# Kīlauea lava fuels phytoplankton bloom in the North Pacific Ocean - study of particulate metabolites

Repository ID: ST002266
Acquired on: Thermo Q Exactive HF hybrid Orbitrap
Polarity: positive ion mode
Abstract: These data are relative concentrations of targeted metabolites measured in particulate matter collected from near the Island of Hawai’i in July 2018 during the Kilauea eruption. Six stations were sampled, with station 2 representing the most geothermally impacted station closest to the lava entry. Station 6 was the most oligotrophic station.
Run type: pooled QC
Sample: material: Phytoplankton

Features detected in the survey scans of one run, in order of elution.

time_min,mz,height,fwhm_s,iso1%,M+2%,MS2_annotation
0.71,626.6260,1.5e6,2,-,-,
0.71,624.6299,1.5e6,2,-,-,
0.71,426.7627,1.5e6,3,-,-,
0.71,282.8235,1.3e6,3,-,-,
0.71,398.7403,1.3e6,2,-,-,
0.71,546.6739,1.3e6,2,-,-,
0.71,544.6769,1.3e6,2,-,-,
0.71,224.8649,1.2e6,3,-,-,
0.71,340.7827,1.2e6,2,-,-,
0.71,167.9672,1.1e6,4,-,-,
0.71,684.5851,1.1e6,2,-,-,
0.71,512.7065,1.0e6,2,-,-,
0.71,444.7367,9.7e5,2,-,-,
0.71,604.6318,9.6e5,3,-,-,
0.71,326.8218,9.5e5,3,-,-,
0.71,328.8193,9.4e5,3,-,-,
0.71,328.8025,9.3e5,3,-,-,
0.71,484.7213,8.0e5,3,-,-,
0.71,602.6354,7.8e5,3,-,-,
0.71,183.9449,7.8e5,7,-,-,
0.71,400.7375,7.6e5,2,-,-,
0.71,386.7772,7.5e5,2,-,-,
0.71,378.7452,7.3e5,3,-,-,
0.71,140.0681,5.3e7,2,-,-,
0.71,104.1073,4.6e7,2,5,-,
0.71,218.9196,8.2e6,3,-,-,
0.71,392.7954,6.7e6,2,-,-,
0.71,90.9771,6.6e6,3,-,-,
0.71,236.0715,5.4e6,6,11,-,
0.71,274.8811,5.1e6,2,-,-,
0.71,158.9640,4.0e6,2,-,-,
0.71,154.0838,3.6e6,2,-,-,
0.71,276.8783,3.3e6,2,-,-,
0.71,400.8272,3.2e6,2,-,-,
0.71,262.9156,3.0e6,2,-,-,
0.71,342.8687,3.0e6,2,-,-,
0.71,402.8243,2.9e6,2,-,-,
0.71,312.8423,2.8e6,3,-,-,
0.71,518.7418,2.5e6,2,-,-,
0.71,460.7831,2.5e6,2,-,-,
0.71,184.0944,2.5e6,2,-,-,
0.71,137.0631,2.3e6,2,-,-,
0.71,320.8742,2.0e6,2,-,-,
0.71,204.9570,1.9e6,2,-,-,
0.71,438.7884,1.8e6,2,-,-,
0.71,378.8327,1.7e6,2,-,-,
0.71,380.8297,1.6e6,2,-,-,
0.71,496.7472,1.5e6,2,-,-,
0.71,278.8930,1.5e6,2,-,-,
0.71,436.7915,1.2e6,2,-,-,
0.71,194.9282,1.0e6,3,-,-,
0.71,377.1455,9.3e5,3,-,-,
0.71,290.8663,8.2e5,4,-,-,
0.71,277.0893,7.6e5,2,-,-,
0.71,277.0981,7.3e5,5,-,-,
0.71,268.8640,7.3e5,3,-,-,
0.72,135.0474,7.7e7,3,5,5,
0.72,132.1020,2.6e7,4,7,-,C6H14NO2+
0.72,98.0581,1.2e7,2,-,-,
0.72,121.0683,3.2e6,2,-,-,
0.72,269.1251,1.9e6,2,-,-,
0.72,236.1492,1.1e6,3,-,-,
0.73,151.1441,3.4e7,2,-,-,
0.73,94.0456,6.4e6,11,-,-,
0.73,162.1124,6.4e6,4,8,-,
0.73,116.0709,1.8e6,3,-,-,
0.73,112.0509,1.0e6,2,-,-,
0.73,123.1147,9.6e5,3,-,-,
0.73,148.0605,9.1e5,3,-,-,
0.74,118.0865,7.6e7,3,5,-,
0.74,143.0815,1.8e7,3,7,-,
0.74,179.0736,1.4e7,3,9,4,C7H14O3S [M+H]+
0.74,152.0360,3.8e6,13,-,-,
0.74,126.1366,3.3e6,3,-,-,
0.74,165.0580,3.0e6,3,-,-,
0.74,176.1281,2.6e6,6,-,-,C8H18NO3+
0.74,280.8377,1.8e6,9,-,-,
0.74,211.0802,1.1e6,3,-,-,
0.74,117.0549,1.1e6,3,-,-,
0.74,160.0968,9.5e5,3,-,-,
0.74,190.1073,8.6e5,3,-,-,
0.74,102.0223,7.8e5,21,-,-,
0.74,584.5749,7.0e5,4,-,-,
0.75,179.0047,2.3e6,3,-,-,
0.75,147.0474,1.4e6,3,-,-,
0.75,338.7962,1.1e6,8,-,-,
0.75,254.9868,1.1e6,10,28,62,
0.75,340.7933,1.1e6,8,-,-,
0.75,94.5459,9.7e5,10,-,-,
0.75,347.1449,8.3e5,2,-,-,
0.75,398.7523,8.1e5,7,-,-,
0.76,146.1175,2.9e7,3,8,-,
0.76,245.1132,2.8e6,3,13,-,
0.76,95.0443,1.4e6,11,-,-,
0.76,134.0812,1.2e6,3,-,-,
0.76,209.0842,7.9e5,5,-,-,
0.76,175.1077,7.0e5,3,-,-,
0.77,123.0405,2.6e7,11,13,15,
0.77,144.1019,1.5e7,5,8,-,
0.77,141.0508,6.4e6,12,4,16,
